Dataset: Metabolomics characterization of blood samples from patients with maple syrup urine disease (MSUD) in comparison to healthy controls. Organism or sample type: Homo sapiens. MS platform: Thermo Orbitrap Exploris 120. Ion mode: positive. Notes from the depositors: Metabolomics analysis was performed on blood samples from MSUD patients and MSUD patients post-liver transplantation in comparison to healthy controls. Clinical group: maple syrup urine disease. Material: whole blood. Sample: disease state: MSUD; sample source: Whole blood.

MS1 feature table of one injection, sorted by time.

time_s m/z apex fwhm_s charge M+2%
109 302.233 1.1e5 9 - -
109 389.193 1.1e5 5 - -
109 295.227 1.1e6 8 1 -
109 343.295 6.2e5 4 1 -
109 156.991 3.8e5 15 - -
109 322.186 2.7e5 4 - -
109 448.342 2.6e5 3 - -
109 342.228 1.9e5 9 - -
109 91.505 1.7e5 15 - -
109 446.275 1.7e5 10 - -
109 384.238 1.7e5 8 - -
109 442.280 1.6e5 12 - -
109 779.700 1.6e5 1 - -
109 246.152 1.5e5 4 - -
109 447.234 1.4e5 10 - -
109 251.139 1.4e5 3 - -
109 465.246 1.1e5 4 - -
109 535.287 1.1e5 4 - -
109 633.256 1.1e5 1 - -
109 442.243 1.0e5 3 - -
109 111.522 5.6e5 18 - -
109 443.240 3.9e5 7 - -
109 416.264 2.6e5 9 - -
109 536.335 2.5e5 4 - -
109 478.311 1.6e5 2 - -
109 463.230 1.5e5 9 - -
109 458.275 1.4e5 15 - -
109 476.277 1.4e5 4 - -
109 398.254 1.4e5 9 - -
109 312.217 1.1e5 4 - -
109 362.254 9.9e4 4 - -
109 205.122 9.9e4 3 - -
110 132.102 1.1e6 16 - -
110 450.343 2.7e5 8 - -
110 195.138 2.4e5 13 - -
110 258.206 1.5e5 8 - -
110 472.291 1.4e5 12 - -
110 155.993 1.3e5 2 - -
110 474.270 1.2e5 9 - -
110 398.217 1.1e5 6 - -
110 307.083 1.1e5 3 - -
110 405.285 7.4e5 7 1 -
110 99.014 4.5e5 3 - -
110 330.337 4.4e5 3 - -
110 90.507 4.4e5 18 - -
110 113.017 4.2e5 16 - -
110 714.727 2.3e5 4 - -
110 239.164 2.1e5 10 - -
110 277.128 1.9e5 3 - -
110 390.249 1.9e5 16 - -
110 437.149 1.8e5 3 - -
110 299.110 1.7e5 4 - -
110 364.233 1.6e5 8 - -
110 87.004 9.7e4 2 - -
110 269.128 5.0e5 8 - -
110 213.600 3.7e5 6 - -
110 193.159 2.1e5 4 - -
110 253.180 1.9e5 12 - -
110 311.222 1.7e5 15 - -
110 350.217 1.7e5 4 - -
110 189.087 1.6e5 16 - -
110 477.281 9.6e4 3 - -
110 336.202 9.3e4 3 - -
110 404.264 2.8e5 12 - -
110 372.274 2.6e5 13 - -
110 332.243 1.6e5 11 - -
110 432.296 1.3e5 15 - -
110 282.279 1.3e5 4 - -
110 449.250 1.2e5 12 - -
110 233.117 1.0e5 2 - -
111 266.152 2.7e5 4 - -
111 388.269 2.7e5 12 - -
111 90.008 1.9e5 3 - -
111 281.295 1.3e5 3 - -
111 474.306 1.2e5 6 - -
111 250.178 8.6e5 4 - -
111 273.254 5.1e5 4 - -
111 194.081 4.9e5 4 - -
111 332.331 2.8e5 3 - -
111 77.999 2.8e5 19 - -
111 183.988 1.5e5 4 - -
111 500.276 1.3e5 6 - -
111 433.219 1.1e5 6 - -
111 496.340 1.1e6 16 1 -
111 304.300 5.4e5 3 - -
111 526.314 4.8e5 13 1 -
111 452.374 3.0e5 3 - -
111 211.169 2.8e5 5 - -
111 550.233 2.8e5 3 - -
111 284.331 2.8e5 3 - -
111 450.358 2.5e5 3 - -
111 444.296 2.1e5 9 - -
111 325.201 1.9e5 13 - -
111 155.993 1.6e5 4 - -
111 175.148 1.6e5 4 - -
111 412.269 1.5e5 10 - -
111 269.211 1.3e5 17 - -
111 271.190 1.3e5 6 - -
111 456.296 1.2e5 12 - -
111 229.180 1.1e5 3 - -
111 401.157 1.1e5 4 - -
111 99.014 7.0e5 3 - -
111 279.093 6.5e5 5 1 -
111 116.524 1.8e5 11 - -
111 349.199 1.5e5 8 - -
111 261.110 1.1e5 4 - -
111 462.306 1.0e5 4 - -
111 488.322 9.8e4 5 - -
111 492.272 8.7e4 3 - -
112 402.358 3.5e5 3 1 -
112 126.972 2.2e5 10 - -
112 496.304 1.6e5 4 - -
112 779.519 1.5e5 6 - -
112 203.201 1.4e5 4 - -
112 561.306 1.3e5 8 - -
112 111.969 1.2e5 15 - -
112 120.026 1.2e5 8 - -
112 251.181 1.1e5 3 - -
112 165.991 9.4e4 8 - -
112 392.264 9.2e4 5 - -
112 358.368 7.4e5 3 - -
112 440.277 2.6e5 2 - -
112 372.347 2.6e5 3 - -
112 428.301 2.4e5 12 - -
112 408.259 2.1e5 6 - -
112 414.285 1.8e5 13 - -
112 283.190 1.8e5 11 - -
112 470.275 9.6e4 5 - -
112 172.977 9.4e4 6 - -
112 463.266 9.1e4 8 - -
112 131.974 4.2e5 17 - -
112 272.222 1.6e5 6 - -
112 416.301 1.4e5 16 - -
112 534.319 1.4e5 4 - -
112 305.303 1.3e5 3 - -
112 339.217 1.1e5 9 - -
112 379.210 1.0e5 3 - -
112 505.276 9.3e4 5 - -
112 165.091 9.1e4 3 - -
112 369.263 8.8e4 5 - -
113 132.531 4.0e5 16 - -
113 369.204 3.9e5 5 - -
113 167.999 2.9e5 18 - -
113 402.285 2.5e5 9 - -
113 376.306 1.9e5 5 - -
113 414.358 1.7e5 2 - -
113 178.991 1.6e5 22 - -
113 356.243 1.5e5 12 - -
113 293.211 1.5e5 13 - -
113 243.195 1.2e5 4 - -
113 486.306 1.2e5 12 - -
113 432.311 9.6e4 3 - -
113 239.201 8.8e4 7 - -
113 430.389 4.8e5 3 1 -
113 112.520 2.6e5 6 - -
113 98.014 2.3e5 16 - -
113 358.259 2.1e5 10 - -
113 430.380 1.3e5 2 - -
113 368.243 1.2e5 10 - -
113 502.338 1.0e5 8 - -
113 151.075 1.0e5 4 - -
113 116.071 1.0e5 16 - -
113 360.274 9.2e4 5 - -
113 313.237 5.4e5 8 - -
113 119.014 5.3e5 17 - -
113 378.241 3.9e5 4 1 -
113 450.321 2.4e5 4 - -
113 430.316 2.1e5 12 - -
113 359.371 1.7e5 3 - -
113 367.248 1.4e5 9 - -
113 225.185 1.4e5 13 - -
113 223.169 1.3e5 15 - -
113 396.274 1.3e5 9 - -
113 421.199 1.2e5 7 - -
113 242.211 1.0e5 4 - -
113 353.230 1.5e6 4 1 -
113 99.014 6.6e5 8 - -
113 407.240 2.5e5 7 - -
113 192.138 1.9e5 4 - -
113 328.248 1.8e5 10 - -
113 385.168 1.7e5 5 - -
113 423.214 1.4e5 6 - -
113 475.265 1.1e5 1 - -
114 349.237 1.6e5 9 - -
114 500.322 1.1e5 10 - -
114 82.537 1.1e5 1 - -
114 419.240 1.0e5 8 - -
114 400.378 2.5e5 2 - -
114 330.264 2.3e5 9 - -
114 454.389 1.6e5 2 - -
114 375.214 1.4e5 12 - -
114 297.206 1.4e5 10 - -
114 109.524 1.3e5 4 - -
114 286.238 1.1e5 3 - -
114 285.206 9.9e4 7 - -
114 458.311 1.4e5 11 - -
114 470.311 1.2e5 12 - -
114 255.232 1.1e5 9 - -
114 569.323 1.1e5 6 - -
114 420.274 1.0e5 3 - -
114 570.329 9.7e4 2 - -
114 370.259 2.4e5 9 - -
114 371.327 1.9e5 4 - -
114 297.133 1.5e5 5 - -
114 342.264 1.2e5 12 - -
114 296.146 1.1e5 9 - -
114 235.169 1.0e5 5 - -
114 519.292 1.0e5 6 - -
115 562.835 3.0e5 9 2 -
115 327.008 2.2e5 4 - -
115 329.005 2.1e5 4 - -
115 431.206 1.3e5 4 - -
115 480.213 9.4e4 2 - -
115 311.185 3.2e5 5 - -
115 90.008 3.0e5 4 - -
115 482.360 1.6e5 16 - -
115 494.288 1.2e5 3 - -
115 265.180 1.1e5 3 - -
115 317.211 1.0e5 7 - -
115 624.351 8.8e4 5 - -
115 526.377 2.5e5 15 - -
115 482.324 2.3e5 17 - -
115 267.196 1.2e5 12 - -
115 464.285 1.2e5 6 - -
115 540.319 1.0e5 4 - -
115 554.334 8.9e4 5 - -
115 318.227 8.8e4 4 - -
116 767.435 1.3e5 1 - -
116 461.251 1.1e5 11 - -
116 498.343 1.0e5 12 - -
116 235.133 6.8e5 5 1 -
116 562.333 4.5e5 10 1 -
116 262.086 2.9e5 4 - -
116 374.290 1.8e5 14 - -
116 282.600 1.4e5 4 - -
116 255.195 1.4e5 8 - -
116 472.327 1.3e5 12 - -
116 553.310 1.3e5 5 - -
116 426.285 1.2e5 14 - -
116 237.185 1.1e5 11 - -
116 486.343 1.0e5 11 - -
116 279.232 1.0e5 15 - -
116 183.174 9.6e4 7 - -
116 462.276 1.1e6 5 - -
116 404.220 7.6e5 4 1 -
116 425.149 6.5e5 4 - -
116 510.238 2.3e5 4 - -
116 867.372 2.3e5 4 - -
116 286.144 2.2e5 5 - -
116 300.253 1.9e5 8 - -
116 839.354 1.2e5 2 - -
116 452.249 1.1e5 4 - -
116 431.239 1.1e5 5 - -
116 546.282 9.7e4 2 - -
116 409.175 7.7e5 4 1 -
116 135.081 1.6e5 6 - -
116 568.315 1.6e5 8 2 -
116 397.200 1.5e5 6 - -
116 846.442 1.4e5 3 - -
116 465.180 1.2e5 3 - -
117 256.227 3.0e5 4 - -
117 455.174 2.6e5 5 - -
117 541.328 1.5e5 9 2 -
117 154.967 1.2e5 7 - -
117 319.227 1.1e5 5 - -
117 241.180 1.0e5 6 - -
117 172.170 9.7e4 5 - -
117 476.265 8.8e4 5 - -
117 548.317 7.8e5 7 1 -
117 295.190 4.8e5 4 1 -
117 109.522 4.0e5 19 - -
117 201.185 2.3e5 4 - -
117 508.376 1.6e5 15 - -
117 582.330 1.4e5 8 - -
117 119.086 1.4e5 4 - -
117 426.153 1.3e5 4 - -
117 484.327 1.1e5 9 - -
117 177.127 1.1e5 3 - -
117 390.136 1.1e5 2 - -
117 82.537 9.9e4 4 - -
117 281.175 9.6e4 1 - -
117 483.249 9.0e4 3 - -
117 284.911 9.0e4 17 - -
117 335.220 2.1e5 9 - -
117 556.314 1.2e5 10 - -
117 108.023 1.1e5 15 - -
117 349.198 8.9e4 2 - -
117 130.522 5.2e5 17 - -
117 235.069 2.4e5 5 - -
117 360.238 9.7e4 4 - -
118 548.819 5.4e5 6 2 -
118 368.425 3.6e5 2 1 -
118 281.138 3.5e5 6 - -
118 386.290 2.3e5 11 - -
118 851.398 1.9e5 3 1 -
118 276.095 1.6e5 5 - -
118 561.325 1.5e5 9 - -
118 463.278 1.4e5 5 - -
118 442.316 1.3e5 10 - -
118 868.375 1.3e5 3 - -
118 329.150 1.2e5 9 - -
118 515.275 1.2e5 4 - -
118 454.316 9.4e4 11 - -
118 179.107 6.6e5 4 - -
118 488.301 3.2e5 6 - -
118 458.254 3.0e5 5 - -
118 356.280 1.7e5 10 - -
118 249.149 1.7e5 4 - -
118 398.290 1.6e5 12 - -
118 277.216 1.5e5 12 - -
118 295.118 1.4e5 4 - -
118 574.333 1.0e5 4 - -
118 823.380 9.5e4 3 - -
118 183.138 9.0e4 4 - -
118 250.119 8.8e4 2 - -
118 542.324 5.1e5 4 - -
118 500.277 4.1e5 4 1 -
118 255.582 3.7e5 5 2 -
118 191.143 2.7e5 4 - -
118 522.356 2.5e5 17 - -
118 373.295 2.1e5 4 - -
118 515.136 2.0e5 5 - -
118 456.332 1.3e5 11 - -
118 402.321 1.1e5 7 - -
118 351.193 1.0e5 9 - -
118 413.287 3.7e5 5 - -
118 445.246 2.7e5 7 - -
118 391.305 1.7e5 4 - -
118 103.050 1.3e5 20 - -
118 355.284 1.2e5 5 - -
118 404.280 1.1e5 6 - -
118 98.514 9.5e4 3 - -
119 406.244 1.9e5 7 - -
119 310.162 4.6e5 13 - -
119 378.212 1.9e5 6 - -
119 391.245 1.5e5 11 - -
119 302.233 9.4e4 4 - -
119 518.324 3.8e5 5 1 -
119 429.261 1.5e5 5 - -
119 337.105 1.2e5 4 - -
119 354.264 1.0e5 8 - -
119 388.306 9.5e4 10 - -
120 358.295 2.3e5 10 - -
120 183.080 1.3e5 3 - -
120 525.375 1.3e6 16 - -
120 380.256 1.0e6 4 1 -
120 414.321 2.3e5 12 - -
120 410.290 1.0e5 9 - -
120 280.915 9.6e4 7 - -
120 500.379 8.9e4 3 - -
120 674.506 8.7e4 4 - -
120 172.956 2.9e5 15 - -
120 224.988 1.3e5 14 - -
120 470.347 1.2e5 8 - -
120 351.253 1.1e5 10 - -
120 193.122 9.5e4 4 - -
120 238.217 9.4e4 4 - -
120 416.337 9.4e4 11 - -
120 174.953 9.3e4 11 - -
120 624.296 9.3e4 9 - -
120 454.374 9.0e4 4 - -
120 468.309 1.4e6 3 1 -
120 282.910 6.8e5 17 - -
120 241.884 1.7e5 14 - -
120 282.131 1.4e5 3 - -
120 380.279 1.4e5 9 - -
120 408.332 1.1e5 5 - -
120 360.311 1.1e5 5 - -
120 386.327 1.0e5 9 - -
120 412.327 1.0e5 3 - -
120 472.363 8.8e4 14 - -
121 110.521 5.9e5 14 - -
121 314.269 1.5e5 8 - -
121 428.337 1.5e5 8 - -
121 370.295 1.5e5 8 - -
121 546.488 1.2e5 2 - -
121 456.353 1.0e5 4 - -
121 165.983 9.9e4 15 - -
121 421.265 8.9e4 6 - -
121 167.070 5.2e5 3 - -
121 343.286 4.9e5 12 - -
121 406.748 3.2e5 8 2 -
121 299.258 3.1e5 4 - -
121 386.209 2.5e5 4 - -
121 152.995 2.3e5 18 - -
121 310.664 2.0e5 14 - -
121 384.274 1.9e5 5 - -
121 330.675 1.8e5 10 - -
121 400.306 1.4e5 13 - -
121 405.204 1.4e5 5 - -
121 329.270 1.4e5 25 - -
121 132.077 1.3e5 20 - -
121 490.291 1.3e5 5 - -
121 442.353 1.1e5 11 - -
121 458.348 1.1e5 8 - -
121 542.426 8.8e4 3 - -
121 99.014 6.5e5 5 - -
121 450.217 3.6e5 4 1 36
121 412.306 3.6e5 6 - -
121 120.015 2.5e5 7 - -
